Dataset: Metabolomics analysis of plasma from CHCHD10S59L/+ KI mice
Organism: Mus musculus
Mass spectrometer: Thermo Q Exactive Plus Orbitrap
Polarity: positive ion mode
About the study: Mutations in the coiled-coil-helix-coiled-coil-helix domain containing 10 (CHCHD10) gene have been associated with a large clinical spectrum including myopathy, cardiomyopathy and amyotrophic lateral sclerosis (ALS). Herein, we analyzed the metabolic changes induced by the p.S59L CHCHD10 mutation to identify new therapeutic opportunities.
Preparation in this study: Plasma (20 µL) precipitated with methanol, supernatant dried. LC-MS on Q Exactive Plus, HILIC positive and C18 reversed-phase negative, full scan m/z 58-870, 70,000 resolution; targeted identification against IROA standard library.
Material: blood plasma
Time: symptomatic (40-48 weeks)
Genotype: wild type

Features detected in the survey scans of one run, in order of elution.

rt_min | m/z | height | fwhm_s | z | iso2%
1.17 | 463.344 | 7.5e5 | 3 | 1 | -
1.17 | 445.333 | 7.4e5 | 3 | - | -
1.17 | 356.281 | 6.4e5 | 2 | - | -
1.17 | 449.364 | 5.3e5 | 3 | - | -
1.17 | 409.297 | 5.2e5 | 3 | - | -
1.17 | 325.238 | 3.6e6 | 3 | - | -
1.17 | 327.233 | 2.9e6 | 4 | 1 | -
1.17 | 189.113 | 2.8e6 | 4 | 1 | -
1.17 | 307.228 | 2.8e6 | 3 | 1 | -
1.17 | 424.365 | 1.1e6 | 2 | - | -
1.17 | 285.222 | 8.8e5 | 2 | - | -
1.17 | 183.139 | 8.4e5 | 3 | - | -
1.17 | 516.334 | 7.7e5 | 2 | 1 | -
1.17 | 305.249 | 7.5e5 | 3 | - | -
1.17 | 261.222 | 6.1e5 | 3 | - | -
1.17 | 251.238 | 5.9e5 | 3 | - | -
1.17 | 604.371 | 5.0e5 | 2 | 1 | -
1.18 | 221.154 | 3.3e6 | 4 | 1 | -
1.18 | 149.097 | 2.7e6 | 4 | 1 | -
1.18 | 465.306 | 1.7e6 | 3 | - | -
1.18 | 179.144 | 1.6e6 | 4 | 1 | -
1.18 | 349.275 | 1.5e6 | 3 | - | -
1.18 | 353.197 | 1.4e6 | 4 | 1 | -
1.18 | 321.243 | 1.2e6 | 5 | 1 | -
1.18 | 343.228 | 1.2e6 | 4 | 1 | -
1.18 | 367.286 | 8.6e5 | 3 | 1 | -
1.18 | 467.281 | 7.3e5 | 4 | - | -
1.18 | 157.123 | 6.8e5 | 6 | - | -
1.18 | 355.203 | 6.2e5 | 3 | - | -
1.18 | 492.333 | 5.7e5 | 2 | - | -
1.18 | 203.144 | 5.4e5 | 5 | - | -
1.18 | 319.228 | 2.4e6 | 4 | 1 | -
1.18 | 251.201 | 2.0e6 | 4 | 1 | -
1.18 | 328.249 | 1.5e6 | 3 | - | -
1.18 | 289.217 | 9.0e5 | 3 | - | -
1.18 | 325.217 | 8.8e5 | 3 | - | -
1.18 | 401.270 | 7.1e5 | 3 | - | -
1.18 | 350.234 | 7.0e5 | 3 | - | -
1.18 | 219.175 | 6.2e5 | 4 | - | -
1.19 | 429.265 | 3.6e6 | 3 | 1 | -
1.19 | 301.217 | 3.1e6 | 4 | 1 | -
1.19 | 353.224 | 2.0e6 | 3 | 1 | -
1.19 | 116.053 | 1.2e6 | 2 | - | -
1.19 | 354.265 | 1.1e6 | 3 | 1 | -
1.19 | 326.242 | 7.1e5 | 3 | - | -
1.19 | 235.170 | 6.8e5 | 9 | - | -
1.19 | 259.207 | 6.7e5 | 6 | - | -
1.19 | 352.249 | 6.6e5 | 4 | - | -
1.19 | 206.118 | 6.6e5 | 8 | - | -
1.19 | 373.260 | 5.5e5 | 2 | - | -
1.19 | 265.217 | 5.1e5 | 4 | - | -
1.19 | 397.250 | 5.0e5 | 2 | - | -
1.19 | 401.234 | 3.7e6 | 3 | 1 | -
1.19 | 355.228 | 3.0e6 | 3 | 1 | -
1.19 | 228.197 | 2.9e6 | 3 | - | -
1.19 | 275.201 | 2.4e6 | 7 | 1 | -
1.19 | 597.273 | 2.1e6 | 3 | 1 | -
1.19 | 401.343 | 2.0e6 | 2 | 1 | -
1.19 | 195.138 | 1.9e6 | 4 | - | -
1.19 | 244.191 | 1.7e6 | 3 | - | -
1.19 | 421.319 | 1.1e6 | 3 | - | -
1.19 | 263.201 | 9.8e5 | 4 | - | -
1.19 | 620.366 | 8.9e5 | 4 | 1 | -
1.19 | 267.196 | 8.5e5 | 6 | - | -
1.19 | 319.191 | 6.7e5 | 7 | - | -
1.19 | 434.209 | 6.7e5 | 2 | - | -
1.19 | 355.249 | 6.4e5 | 4 | - | -
1.19 | 345.228 | 6.0e5 | 2 | - | -
1.19 | 501.286 | 5.9e5 | 4 | - | -
1.19 | 181.159 | 5.6e5 | 4 | - | -
1.19 | 508.329 | 5.4e5 | 2 | - | -
1.19 | 264.160 | 5.4e5 | 2 | - | -
1.19 | 687.305 | 5.3e5 | 4 | - | -
1.20 | 226.181 | 2.6e6 | 2 | 1 | -
1.20 | 491.302 | 1.8e6 | 3 | 1 | -
1.20 | 312.327 | 1.4e6 | 3 | 1 | -
1.20 | 173.133 | 9.1e5 | 4 | - | -
1.20 | 236.129 | 8.9e5 | 2 | - | -
1.20 | 213.149 | 7.8e5 | 4 | - | -
1.20 | 149.024 | 5.7e5 | 15 | - | -
1.20 | 395.234 | 5.1e5 | 4 | - | -
1.20 | 389.218 | 1.4e6 | 3 | - | -
1.20 | 315.145 | 1.1e6 | 3 | - | -
1.20 | 299.201 | 9.8e5 | 5 | - | -
1.20 | 401.219 | 7.4e5 | 3 | - | -
1.20 | 339.254 | 7.3e5 | 5 | - | -
1.20 | 619.616 | 7.1e5 | 2 | - | -
1.20 | 387.203 | 5.9e5 | 1 | - | -
1.20 | 211.170 | 5.3e5 | 3 | - | -
1.21 | 310.311 | 3.8e6 | 3 | 1 | -
1.21 | 315.196 | 1.6e6 | 6 | 1 | -
1.21 | 327.218 | 1.5e6 | 3 | 1 | -
1.21 | 329.150 | 1.5e6 | 3 | - | -
1.21 | 209.154 | 1.3e6 | 4 | - | -
1.21 | 289.180 | 1.2e6 | 6 | - | -
1.21 | 341.212 | 1.0e6 | 5 | - | -
1.21 | 409.332 | 1.0e6 | 3 | - | -
1.21 | 370.260 | 8.9e5 | 4 | - | -
1.21 | 311.186 | 6.9e5 | 4 | - | -
1.21 | 225.149 | 6.0e5 | 7 | - | -
1.21 | 208.170 | 5.8e5 | 2 | - | -
1.21 | 279.196 | 5.3e5 | 5 | - | -
1.21 | 323.223 | 5.2e5 | 4 | - | -
1.21 | 366.229 | 2.4e6 | 3 | 1 | -
1.21 | 373.239 | 1.4e6 | 4 | 1 | -
1.21 | 219.139 | 1.2e6 | 9 | - | -
1.21 | 200.165 | 8.6e5 | 3 | - | -
1.21 | 565.567 | 8.1e5 | 2 | 1 | -
1.21 | 277.181 | 6.8e5 | 4 | - | -
1.21 | 406.245 | 6.7e5 | 3 | - | -
1.21 | 226.217 | 6.3e5 | 3 | - | -
1.21 | 313.129 | 6.1e5 | 3 | - | -
1.21 | 394.260 | 5.9e5 | 4 | - | -
1.22 | 432.193 | 3.9e6 | 3 | 1 | -
1.22 | 192.139 | 3.3e6 | 3 | 1 | -
1.22 | 247.243 | 2.5e6 | 3 | 1 | -
1.22 | 307.191 | 1.6e6 | 6 | - | -
1.22 | 405.167 | 6.2e5 | 3 | - | -
1.22 | 325.202 | 1.4e6 | 6 | - | -
1.22 | 198.186 | 1.0e6 | 3 | - | -
1.22 | 337.238 | 9.5e5 | 7 | - | -
1.22 | 212.202 | 6.8e5 | 3 | - | -
1.22 | 657.258 | 6.6e5 | 3 | - | -
1.22 | 243.160 | 6.3e5 | 3 | - | -
1.22 | 432.239 | 5.6e5 | 2 | - | -
1.22 | 293.176 | 5.2e5 | 5 | - | -
1.22 | 424.234 | 5.1e5 | 8 | - | -
1.22 | 468.391 | 5.0e5 | 2 | - | -
1.22 | 153.091 | 3.4e6 | 3 | 1 | -
1.22 | 352.322 | 2.5e6 | 3 | 1 | -
1.22 | 537.537 | 2.0e6 | 2 | 1 | -
1.22 | 173.118 | 2.0e6 | 3 | - | -
1.22 | 171.102 | 1.9e6 | 6 | - | -
1.22 | 415.213 | 1.7e6 | 3 | 1 | -
1.22 | 448.188 | 1.6e6 | 3 | 1 | -
1.22 | 297.291 | 1.2e6 | 3 | - | -
1.22 | 561.537 | 1.2e6 | 2 | - | -
1.22 | 152.107 | 9.4e5 | 2 | - | -
1.22 | 317.197 | 7.5e5 | 3 | - | -
1.22 | 394.227 | 7.4e5 | 5 | - | -
1.22 | 292.200 | 7.0e5 | 3 | - | -
1.22 | 299.186 | 6.6e5 | 3 | - | -
1.22 | 346.260 | 6.6e5 | 5 | - | -
1.22 | 130.066 | 5.3e5 | 4 | - | -
1.23 | 309.207 | 3.6e6 | 5 | 1 | -
1.23 | 135.081 | 2.4e6 | 4 | - | -
1.23 | 125.097 | 2.0e6 | 4 | - | -
1.23 | 419.244 | 1.6e6 | 3 | - | -
1.23 | 357.207 | 1.4e6 | 7 | - | -
1.23 | 313.238 | 1.4e6 | 5 | - | -
1.23 | 281.176 | 1.2e6 | 7 | - | -
1.23 | 324.291 | 8.8e5 | 3 | - | -
1.23 | 223.133 | 8.8e5 | 7 | - | -
1.23 | 231.139 | 6.3e5 | 8 | - | -
1.23 | 410.255 | 6.2e5 | 5 | - | -
1.23 | 294.207 | 6.0e5 | 4 | - | -
1.23 | 167.071 | 5.9e5 | 8 | - | -
1.23 | 377.234 | 5.7e5 | 5 | - | -
1.23 | 295.191 | 5.5e5 | 5 | - | -
1.23 | 142.123 | 3.6e6 | 4 | - | -
1.23 | 351.218 | 2.1e6 | 6 | 1 | -
1.23 | 245.227 | 1.7e6 | 5 | 1 | -
1.23 | 375.218 | 1.5e6 | 5 | 1 | -
1.23 | 359.223 | 1.2e6 | 6 | 1 | -
1.23 | 249.186 | 1.1e6 | 6 | - | -
1.23 | 184.170 | 8.8e5 | 3 | - | -
1.23 | 273.134 | 7.7e5 | 3 | - | -
1.23 | 151.076 | 6.6e5 | 10 | - | -
1.23 | 408.312 | 6.2e5 | 2 | - | -
1.23 | 434.255 | 5.9e5 | 3 | - | -
1.23 | 524.240 | 5.9e5 | 2 | - | -
1.23 | 247.170 | 5.7e5 | 8 | - | -
1.23 | 552.235 | 5.5e5 | 3 | - | -
1.23 | 323.186 | 5.4e5 | 7 | - | -
1.23 | 625.267 | 5.4e5 | 4 | - | -
1.23 | 400.234 | 5.4e5 | 3 | - | -
1.23 | 321.207 | 5.2e5 | 5 | - | -
1.24 | 291.196 | 2.9e6 | 5 | - | -
1.24 | 431.317 | 2.8e6 | 3 | 1 | -
1.24 | 349.202 | 1.8e6 | 6 | - | -
1.24 | 235.134 | 1.5e6 | 7 | - | -
1.24 | 265.181 | 1.2e6 | 6 | - | -
1.24 | 181.050 | 1.2e6 | 3 | - | -
1.24 | 333.301 | 1.1e6 | 3 | - | -
1.24 | 336.327 | 9.8e5 | 4 | - | -
1.24 | 350.328 | 7.9e5 | 3 | - | -
1.24 | 310.275 | 7.3e5 | 1 | - | -
1.24 | 368.244 | 7.1e5 | 5 | - | -
1.24 | 217.123 | 6.1e5 | 9 | - | -
1.24 | 391.151 | 5.8e5 | 3 | - | -
1.24 | 305.176 | 5.6e5 | 7 | - | -
1.24 | 492.214 | 5.4e5 | 3 | - | -
1.24 | 301.202 | 5.2e5 | 2 | - | -
1.24 | 645.294 | 3.5e6 | 3 | 1 | -
1.24 | 209.118 | 2.8e6 | 3 | 1 | -
1.24 | 156.139 | 2.2e6 | 3 | - | -
1.24 | 542.251 | 1.8e6 | 3 | 1 | -
1.24 | 227.128 | 1.7e6 | 3 | - | -
1.24 | 611.252 | 1.3e6 | 3 | 1 | -
1.24 | 162.128 | 1.1e6 | 2 | - | -
1.24 | 749.253 | 1.1e6 | 3 | - | -
1.24 | 281.248 | 1.0e6 | 3 | - | -
1.24 | 255.123 | 1.0e6 | 3 | - | -
1.24 | 373.202 | 9.3e5 | 8 | - | -
1.24 | 249.149 | 8.8e5 | 6 | - | -
1.24 | 703.300 | 8.6e5 | 6 | 1 | -
1.24 | 321.088 | 8.0e5 | 3 | - | -
1.24 | 160.134 | 6.3e5 | 3 | - | -
1.24 | 199.061 | 6.3e5 | 4 | - | -
1.24 | 190.123 | 5.4e5 | 3 | - | -
1.25 | 254.103 | 2.4e6 | 3 | - | -
1.25 | 357.145 | 1.5e6 | 4 | 1 | -
1.25 | 269.129 | 1.1e6 | 4 | - | -
1.25 | 283.191 | 9.4e5 | 5 | - | -
1.25 | 284.259 | 9.2e5 | 3 | - | -
1.25 | 263.165 | 8.2e5 | 5 | - | -
1.25 | 299.259 | 8.2e5 | 3 | - | -
1.25 | 279.160 | 8.0e5 | 4 | - | -
1.25 | 319.285 | 5.5e5 | 2 | - | -
1.25 | 339.302 | 2.9e6 | 2 | 1 | -
1.25 | 239.165 | 1.7e6 | 3 | - | -
1.25 | 269.212 | 1.6e6 | 6 | - | -
1.25 | 341.244 | 1.4e6 | 3 | - | -
1.25 | 233.154 | 8.5e5 | 7 | - | -
1.25 | 728.304 | 7.8e5 | 3 | - | -
1.25 | 343.333 | 6.9e5 | 3 | - | -
1.25 | 433.162 | 6.8e5 | 4 | - | -
1.25 | 386.255 | 6.2e5 | 6 | - | -
1.25 | 371.186 | 5.4e5 | 7 | - | -
1.25 | 235.091 | 5.2e5 | 2 | - | -
1.26 | 341.317 | 2.1e6 | 3 | 1 | -
1.26 | 494.194 | 2.1e6 | 5 | 1 | -
1.26 | 169.050 | 1.6e6 | 3 | - | -
1.26 | 494.230 | 1.0e6 | 6 | - | -
1.26 | 251.238 | 9.1e5 | 3 | - | -
1.26 | 165.091 | 9.1e5 | 10 | - | -
1.26 | 414.323 | 8.6e5 | 2 | - | -
1.26 | 242.103 | 7.5e5 | 2 | - | -
1.26 | 243.211 | 5.8e5 | 3 | - | -
1.26 | 247.134 | 5.2e5 | 8 | - | -
1.26 | 266.249 | 5.0e5 | 2 | - | -
1.26 | 200.201 | 2.6e6 | 2 | - | -
1.26 | 261.222 | 2.1e6 | 3 | 1 | -
1.26 | 282.244 | 2.1e6 | 2 | 1 | -
1.26 | 277.101 | 1.9e6 | 2 | - | -
1.26 | 261.134 | 1.2e6 | 3 | - | -
1.26 | 233.227 | 1.2e6 | 3 | - | -
1.26 | 583.257 | 1.1e6 | 3 | 1 | -
1.26 | 222.059 | 9.6e5 | 2 | - | -
1.26 | 318.241 | 8.4e5 | 3 | - | -
1.26 | 243.123 | 7.3e5 | 3 | - | -
1.26 | 280.155 | 7.0e5 | 7 | - | -
1.26 | 180.102 | 6.7e5 | 2 | - | -
1.26 | 247.101 | 6.5e5 | 2 | - | -
1.26 | 365.197 | 6.3e5 | 8 | - | -
1.26 | 251.165 | 6.0e5 | 6 | - | -
1.26 | 347.186 | 5.9e5 | 8 | - | -
1.26 | 378.162 | 5.8e5 | 2 | - | -
1.26 | 243.134 | 5.7e5 | 3 | - | -
1.26 | 331.191 | 1.4e6 | 6 | - | -
1.26 | 377.327 | 1.2e6 | 2 | - | -
1.26 | 353.106 | 8.0e5 | 2 | - | -
1.26 | 141.055 | 7.8e5 | 3 | - | -
1.26 | 187.061 | 7.7e5 | 3 | - | -
1.26 | 673.289 | 6.3e5 | 5 | - | -
1.26 | 355.192 | 6.0e5 | 7 | - | -
1.26 | 303.135 | 5.8e5 | 3 | - | -
1.27 | 394.354 | 2.2e6 | 3 | 1 | -
1.27 | 256.228 | 1.8e6 | 3 | 1 | -
1.27 | 368.281 | 9.4e5 | 2 | - | -
1.27 | 391.286 | 8.3e5 | 4 | - | -
1.27 | 389.197 | 7.8e5 | 7 | - | -
1.27 | 330.138 | 6.5e5 | 2 | - | -
1.27 | 271.155 | 3.5e6 | 3 | 1 | -
1.27 | 435.396 | 1.4e6 | 3 | 1 | -
1.27 | 268.228 | 8.5e5 | 3 | - | -
1.27 | 380.338 | 7.8e5 | 2 | - | -
1.27 | 613.268 | 6.6e5 | 4 | - | -
1.27 | 190.050 | 6.1e5 | 6 | - | -
1.27 | 195.102 | 5.3e5 | 9 | - | -
1.27 | 363.312 | 5.2e5 | 2 | - | -
1.27 | 410.328 | 5.1e5 | 2 | - | -
1.28 | 251.129 | 1.7e6 | 4 | - | -
1.28 | 125.024 | 1.4e6 | 3 | - | -
1.28 | 237.186 | 1.1e6 | 3 | - | -
1.28 | 347.244 | 8.9e5 | 3 | - | -
1.28 | 291.217 | 6.8e5 | 2 | - | -
1.28 | 205.123 | 6.3e5 | 10 | - | -
1.28 | 97.029 | 5.5e5 | 3 | - | -
1.28 | 219.175 | 5.1e5 | 4 | - | -
1.28 | 251.103 | 2.5e6 | 3 | - | -
1.28 | 259.118 | 2.1e6 | 3 | - | -
1.28 | 167.034 | 1.6e6 | 3 | - | -
1.28 | 357.280 | 1.5e6 | 2 | 1 | -
1.28 | 241.108 | 1.4e6 | 3 | - | -
1.28 | 240.087 | 9.1e5 | 3 | - | -
1.28 | 185.045 | 6.6e5 | 3 | - | -
1.28 | 241.144 | 6.3e5 | 6 | - | -
1.28 | 191.180 | 5.6e5 | 2 | - | -
1.29 | 284.223 | 1.3e6 | 3 | - | -
1.29 | 254.249 | 1.2e6 | 7 | - | -
1.29 | 265.144 | 6.0e5 | 6 | - | -
1.29 | 236.202 | 5.4e5 | 2 | - | -
1.29 | 224.092 | 3.3e6 | 3 | 1 | -
1.29 | 272.223 | 2.9e6 | 3 | 1 | -
1.29 | 242.212 | 1.6e6 | 2 | - | -
1.29 | 458.349 | 1.4e6 | 2 | 1 | -
1.29 | 627.247 | 1.2e6 | 6 | 1 | -
1.29 | 268.192 | 1.1e6 | 5 | - | -
1.29 | 327.135 | 1.0e6 | 5 | - | -
1.29 | 225.113 | 9.6e5 | 4 | - | -
1.29 | 267.160 | 8.4e5 | 7 | - | -
1.29 | 239.128 | 7.8e5 | 3 | - | -
1.29 | 419.146 | 7.2e5 | 3 | - | -
1.29 | 735.237 | 6.3e5 | 4 | - | -
1.29 | 229.181 | 5.8e5 | 1 | - | -
1.29 | 138.055 | 5.7e5 | 5 | - | -
1.29 | 165.164 | 5.6e5 | 2 | - | -
1.29 | 682.326 | 5.3e5 | 4 | - | -
1.30 | 324.135 | 3.4e6 | 4 | - | -
1.30 | 344.244 | 3.0e6 | 3 | 1 | -
1.30 | 256.119 | 2.0e6 | 3 | - | -
1.30 | 213.149 | 2.0e6 | 2 | - | -
1.30 | 258.207 | 1.1e6 | 3 | - | -
1.30 | 633.258 | 9.2e5 | 2 | - | -
1.30 | 266.212 | 8.0e5 | 4 | - | -
1.30 | 207.102 | 7.2e5 | 7 | - | -
1.30 | 267.124 | 7.1e5 | 5 | - | -
1.30 | 169.086 | 6.5e5 | 6 | - | -
1.30 | 343.264 | 5.8e5 | 2 | - | -
1.30 | 137.060 | 5.1e5 | 7 | - | -
1.30 | 240.196 | 2.9e6 | 2 | - | -
1.30 | 447.312 | 7.6e5 | 2 | - | -
1.30 | 367.213 | 6.0e5 | 8 | - | -
1.30 | 391.213 | 5.8e5 | 7 | - | -
1.30 | 120.045 | 5.4e5 | 6 | - | -
1.30 | 269.139 | 5.1e5 | 6 | - | -
1.30 | 314.270 | 3.8e6 | 4 | - | -
1.30 | 276.233 | 2.7e6 | 3 | 1 | -
1.30 | 179.143 | 2.5e6 | 2 | - | -
1.30 | 144.139 | 1.6e6 | 2 | - | -
1.30 | 403.151 | 1.2e6 | 3 | - | -
1.30 | 151.148 | 7.3e5 | 3 | - | -
1.30 | 340.249 | 6.6e5 | 3 | - | -
1.30 | 347.223 | 6.2e5 | 2 | - | -
1.30 | 221.118 | 6.1e5 | 9 | - | -
1.30 | 424.307 | 5.3e5 | 2 | - | -
1.31 | 335.223 | 3.4e6 | 3 | 1 | -
1.31 | 438.380 | 2.9e6 | 2 | 1 | -
1.31 | 389.172 | 2.6e6 | 3 | 1 | -
1.31 | 161.133 | 2.1e6 | 3 | - | -
1.31 | 197.154 | 2.1e6 | 2 | - | -
1.31 | 157.061 | 1.4e6 | 2 | - | -
1.31 | 353.233 | 1.1e6 | 3 | - | -
1.31 | 243.088 | 9.5e5 | 2 | - | -
1.31 | 196.170 | 8.0e5 | 3 | - | -
1.31 | 282.207 | 7.6e5 | 4 | - | -
1.31 | 264.160 | 7.3e5 | 3 | - | -
1.31 | 707.206 | 5.9e5 | 2 | - | -
1.31 | 270.207 | 5.6e5 | 4 | - | -
1.31 | 203.140 | 5.5e5 | 1 | - | -
1.31 | 181.159 | 3.5e6 | 2 | - | -
1.31 | 139.112 | 2.9e6 | 3 | - | -
1.31 | 328.249 | 1.8e6 | 3 | 1 | -
1.31 | 309.218 | 1.7e6 | 2 | - | -
1.31 | 157.123 | 1.6e6 | 2 | - | -
1.31 | 191.143 | 1.2e6 | 2 | - | -
1.31 | 297.124 | 1.2e6 | 3 | - | -
1.31 | 152.035 | 1.2e6 | 2 | - | -
1.31 | 508.209 | 1.1e6 | 3 | - | -
1.31 | 330.228 | 8.8e5 | 2 | - | -
1.31 | 71.086 | 8.4e5 | 2 | - | -
1.31 | 225.124 | 8.3e5 | 2 | - | -
1.31 | 296.223 | 8.3e5 | 3 | - | -
1.31 | 287.140 | 7.9e5 | 3 | - | -
1.31 | 207.139 | 7.8e5 | 9 | - | -
1.31 | 784.359 | 7.1e5 | 3 | - | -
1.31 | 185.118 | 6.3e5 | 3 | - | -
1.31 | 246.148 | 6.2e5 | 1 | - | -
1.31 | 259.206 | 6.2e5 | 2 | - | -
1.31 | 356.244 | 5.9e5 | 3 | - | -
1.31 | 286.202 | 5.4e5 | 3 | - | -
1.31 | 357.312 | 5.0e5 | 3 | - | -
1.32 | 138.128 | 3.4e6 | 4 | - | -
1.32 | 156.139 | 3.1e6 | 4 | - | -
1.32 | 173.133 | 2.2e6 | 2 | - | -
1.32 | 209.154 | 2.1e6 | 2 | - | -
1.32 | 266.174 | 1.9e6 | 2 | - | -
1.32 | 295.202 | 1.7e6 | 2 | - | -
1.32 | 190.159 | 1.4e6 | 2 | - | -
1.32 | 188.071 | 1.2e6 | 9 | - | -
1.32 | 227.165 | 1.1e6 | 2 | - | -
1.32 | 289.249 | 7.5e5 | 2 | - | -
1.32 | 393.194 | 7.2e5 | 2 | - | -
1.32 | 238.181 | 6.9e5 | 2 | - | -
1.32 | 298.202 | 6.6e5 | 3 | - | -
1.32 | 328.213 | 6.4e5 | 4 | - | -
1.32 | 181.086 | 5.9e5 | 9 | - | -
1.32 | 317.114 | 5.6e5 | 2 | - | -
1.32 | 195.138 | 3.1e6 | 2 | - | -
